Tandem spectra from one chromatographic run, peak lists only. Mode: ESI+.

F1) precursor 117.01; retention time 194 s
76.9988/26,77.9972/18,79.0219/15,80.9456/100,84.9602/53,
86.0041/28,87.0018/20,97.0081/30,102.9693/15,109.0866/13

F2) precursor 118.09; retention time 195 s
76.9988/5,79.0218/1,86.0041/10,95.0093/2,107.0003/2,
116.0055/2,118.0864/100

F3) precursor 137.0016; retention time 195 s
76.9988/16,86.0041/28,95.0092/6,97.9949/5,107.0003/55,
116.0054/100,125.0105/5

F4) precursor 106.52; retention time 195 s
76.9988/47,79.0217/8,79.0547/18,86.0041/100,91.0545/4,
95.0093/24

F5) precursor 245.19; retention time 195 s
81.0705/3,88.9530/13,100.1124/14,166.9667/17,184.9767/19,
215.1773/100

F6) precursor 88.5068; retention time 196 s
76.9988/45,77.9884/4,79.0218/8,86.0040/100

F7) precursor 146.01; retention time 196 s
86.0042/11,87.0445/7,107.0002/38,116.0054/100,125.0104/15

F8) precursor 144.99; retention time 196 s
79.0217/61,84.9604/5,103.9559/10,105.9813/7,114.9863/66,
116.9096/5,121.9663/100,122.0193/80,123.9915/57,134.9196/32

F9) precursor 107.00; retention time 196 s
76.9989/45,79.0218/8,79.0548/19,86.0041/100,91.0547/3,
95.0093/21

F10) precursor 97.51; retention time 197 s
76.9988/39,79.0217/8,86.0040/100,95.0092/26

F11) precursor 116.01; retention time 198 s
75.0266/33,76.9988/46,79.0217/11,86.0041/100,88.0760/6,
93.0370/40,95.0090/20,98.0688/3,107.0003/29,108.9953/10

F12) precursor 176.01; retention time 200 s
97.9948/7,107.0002/52,116.0054/100,125.0107/8,137.0015/10,
146.0068/13

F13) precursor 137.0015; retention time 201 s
76.9988/10,86.0040/26,95.0092/7,97.9948/4,107.0002/36,
108.9952/3,116.0054/100,125.0105/8

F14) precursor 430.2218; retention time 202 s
116.0707/100,151.0752/28,165.0908/15,174.0673/5,189.0908/49,
296.1400/5,327.1585/26,329.1743/5,370.2007/15,430.2220/44

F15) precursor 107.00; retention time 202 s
76.9988/49,79.0217/9,79.0547/24,86.0040/100,95.0092/22,
107.0002/3

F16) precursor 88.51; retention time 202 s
76.9988/46,77.9885/4,79.0217/8,86.0040/100

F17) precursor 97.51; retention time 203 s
76.9988/49,79.0218/8,86.0040/100,95.0092/21

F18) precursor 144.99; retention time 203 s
79.0217/54,103.9558/12,114.9863/58,116.9095/5,121.9662/100,
122.0193/72,123.9915/43,134.9196/26

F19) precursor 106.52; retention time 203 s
76.9988/50,79.0217/9,79.0548/18,86.0040/100,95.0092/25

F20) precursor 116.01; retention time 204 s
75.0267/33,76.9988/32,86.0041/100,92.9490/4,93.0371/29,
95.0093/30,97.9947/4,99.1328/3,107.0004/6

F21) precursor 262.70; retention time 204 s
98.0966/4,99.1045/3,100.1124/84,163.1222/4,174.9740/11,
202.9689/100,254.1914/19

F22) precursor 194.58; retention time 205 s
80.0501/3,94.0473/29,106.0290/18,119.0606/8,121.0400/7,
123.0243/7,135.0441/7,146.0842/13,159.0919/3,174.0801/23,
187.0865/100

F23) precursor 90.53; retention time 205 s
75.9095/6,76.9988/35,78.9952/12,79.0183/93,83.0098/11,
86.0040/100,88.0003/45,88.0050/79,88.0234/31

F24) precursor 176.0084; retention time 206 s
97.9949/6,107.0002/45,116.0054/100,125.0105/7,137.0017/6,
146.0068/10

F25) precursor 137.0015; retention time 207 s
76.9987/11,86.0040/28,95.0092/7,97.9948/4,107.0002/36,
108.9951/3,116.0054/100,125.0106/8

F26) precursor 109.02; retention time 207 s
76.9988/49,78.0138/3,78.9954/4,79.0218/11,79.0547/3,
81.0340/4,81.0704/15,86.0040/100,88.0005/7,95.0093/26

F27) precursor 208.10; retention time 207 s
79.0548/4,105.0337/3,123.0441/8,149.0232/20,166.0498/100,
208.0966/59

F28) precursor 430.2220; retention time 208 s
116.0708/100,151.0753/30,165.0909/16,174.0678/5,189.0909/50,
191.1069/3,296.1405/6,327.1588/27,329.1743/5,370.2009/16,
430.2222/52

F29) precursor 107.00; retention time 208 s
76.9988/42,79.0217/7,79.0548/21,86.0041/100,95.0092/21

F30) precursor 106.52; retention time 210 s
76.9988/48,79.0217/8,79.0548/18,86.0041/100,95.0092/23

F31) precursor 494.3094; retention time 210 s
100.1124/30,142.1225/2,149.0712/11,149.0834/2,150.0749/6,
162.0786/2,163.0815/1,201.1644/2,211.1478/1,259.1691/1,
260.1754/2,261.1834/2,271.1681/3,282.1238/4,283.1265/9,
289.1801/3,297.1463/4,298.1502/10,299.1635/2,317.1738/2,
476.3017/1,494.3106/100

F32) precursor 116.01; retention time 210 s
75.0266/78,76.9988/63,77.9771/5,86.0040/100,88.0758/8,
93.0371/68,95.0092/31,98.0686/7,107.0000/41

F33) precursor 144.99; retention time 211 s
79.0217/58,93.0371/3,97.0081/6,103.9561/11,105.9809/7,
114.9863/59,116.9092/3,121.9663/89,122.0193/100,123.9915/45,
134.9197/27

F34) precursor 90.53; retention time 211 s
76.9989/38,78.9951/9,79.0183/100,83.0101/8,86.0041/58,
88.0003/31,88.0048/100,88.0237/38

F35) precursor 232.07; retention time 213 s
120.0557/42,135.0664/7,145.0507/30,162.0773/100,232.0698/10

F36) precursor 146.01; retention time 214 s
79.0219/5,86.0040/5,87.0444/21,97.9950/8,107.0002/58,
116.0055/100,125.0105/4

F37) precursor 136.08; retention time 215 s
91.0549/4,108.0811/100

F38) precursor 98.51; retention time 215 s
76.9988/43,78.0000/6,79.0218/8,79.0548/4,80.9455/7,
81.0704/15,86.0041/100,87.0047/38,90.9481/4,95.0092/25

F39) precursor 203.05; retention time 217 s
144.0443/100,167.0733/4,168.0806/7,186.0547/7,203.0495/79

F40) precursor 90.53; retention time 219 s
76.0201/7,76.9987/41,78.9951/13,79.0183/96,86.0041/57,
88.0005/17,88.0047/100,88.0237/30

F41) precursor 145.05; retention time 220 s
75.0267/2,79.0217/16,95.0162/2,103.9558/6,114.9863/14,
118.0405/6,121.9663/50,122.0193/36,123.9913/9,134.9199/6,
136.0506/6,145.0507/100

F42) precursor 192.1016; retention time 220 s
79.0547/5,107.0494/7,133.0283/19,150.0548/100,192.1017/49

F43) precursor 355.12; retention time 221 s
121.0887/4,136.0759/5,149.0711/55,149.0833/11,162.0784/12,
280.1074/5,281.1155/19,282.1233/47,296.1387/36,297.1468/100,
328.1107/5,355.1218/48

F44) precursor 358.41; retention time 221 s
151.0751/17,165.0907/6,189.0907/26,206.1174/100,327.1593/12

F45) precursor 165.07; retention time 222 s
84.9601/2,123.0241/79,141.9782/11,165.0708/100

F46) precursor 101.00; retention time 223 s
77.9968/8,82.0115/26,83.0496/100,86.0040/10,87.0019/16,
96.0070/3,101.0034/19

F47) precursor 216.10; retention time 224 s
159.0677/7,170.0960/2,173.0832/2,174.0912/44,183.0679/2,
188.1068/2,198.0911/19,201.0781/3,216.1017/100

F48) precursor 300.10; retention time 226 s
165.0295/15,226.0733/15,243.0761/100

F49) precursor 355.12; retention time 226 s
121.0887/4,136.0756/5,149.0711/56,149.0835/12,162.0786/13,
279.1365/3,280.1080/4,281.1154/19,282.1232/50,296.1389/33,
297.1468/100,328.1108/5,355.1218/49

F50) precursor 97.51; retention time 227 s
76.9988/44,79.0217/7,86.0040/100,95.0092/21

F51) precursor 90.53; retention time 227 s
76.9987/14,78.9953/12,79.0182/100,83.0106/6,86.0041/72,
88.0003/30,88.0050/77,88.0237/30

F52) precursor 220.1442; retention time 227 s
104.0498/3,134.0964/11,135.0916/38,147.0551/7,161.0707/82,
178.0973/44,189.1021/45,220.1442/100

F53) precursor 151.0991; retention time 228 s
121.0887/12,122.0965/6,136.0757/100,151.0991/28

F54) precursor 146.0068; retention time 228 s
76.9988/5,86.0042/8,87.0448/7,107.0003/42,116.0055/100,
125.0106/5

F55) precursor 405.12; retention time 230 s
136.0756/4,249.0979/3,304.0680/4,333.0954/4,344.1001/57,
348.0587/2,361.1270/3,387.1057/17,388.0901/2,405.1165/100

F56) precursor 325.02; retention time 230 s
165.0657/46,174.0581/3,231.0023/7,243.0022/11,259.9923/15,
276.9952/100

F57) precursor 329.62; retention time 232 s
120.0808/11,121.0886/8,136.0755/11,149.0709/100,150.0740/6,
150.0909/13,151.0989/12,162.0785/13,168.1016/27,182.0632/87,
268.1432/3,278.1283/3,282.1232/49,283.1263/12,296.1387/7,
297.1465/48,298.1497/6

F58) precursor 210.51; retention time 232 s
92.9419/37,104.9417/29,110.9523/8,113.9639/23,115.0542/31,
115.9576/25,120.0211/7,123.9717/29,131.0736/7,133.9274/7,
133.9680/10,149.9389/6,150.0231/100,151.9664/32,165.0657/11,
169.9770/31,174.9868/34,179.0127/7,183.9919/30,193.9889/8,
196.0164/52,198.9965/7

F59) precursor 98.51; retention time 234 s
76.9989/38,77.9998/11,79.0218/6,79.0547/4,80.9456/5,
81.0704/18,86.0041/100,87.0048/50,90.9482/5,95.0093/21

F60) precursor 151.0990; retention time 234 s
121.0887/11,122.0966/5,136.0757/100,151.0991/25

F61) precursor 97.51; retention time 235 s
76.9988/48,79.0218/7,86.0040/100,95.0093/29

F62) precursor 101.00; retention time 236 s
77.9967/10,82.0116/33,83.0497/100,86.0042/12,87.0019/21,
91.0168/4,101.0035/23

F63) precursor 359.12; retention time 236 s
121.0887/4,136.0759/6,149.0712/39,149.0832/6,150.0741/9,
151.0988/4,162.0786/12,168.1018/4,268.1090/6,280.1079/4,
281.1152/11,282.1230/27,283.1288/29,284.1340/11,295.1310/5,
296.1386/31,297.1445/32,298.1543/100,299.1576/60,300.1594/8,
328.1103/8,329.1148/6

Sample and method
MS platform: Q Exactive
Dose: 10 uM
Method: Q Exactive
Material: mixture of 137 standard compounds
Run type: standard
Dataset: 137 Standarts QE No Background
Tags: Calibration Curve, 137 Standards
MassIVE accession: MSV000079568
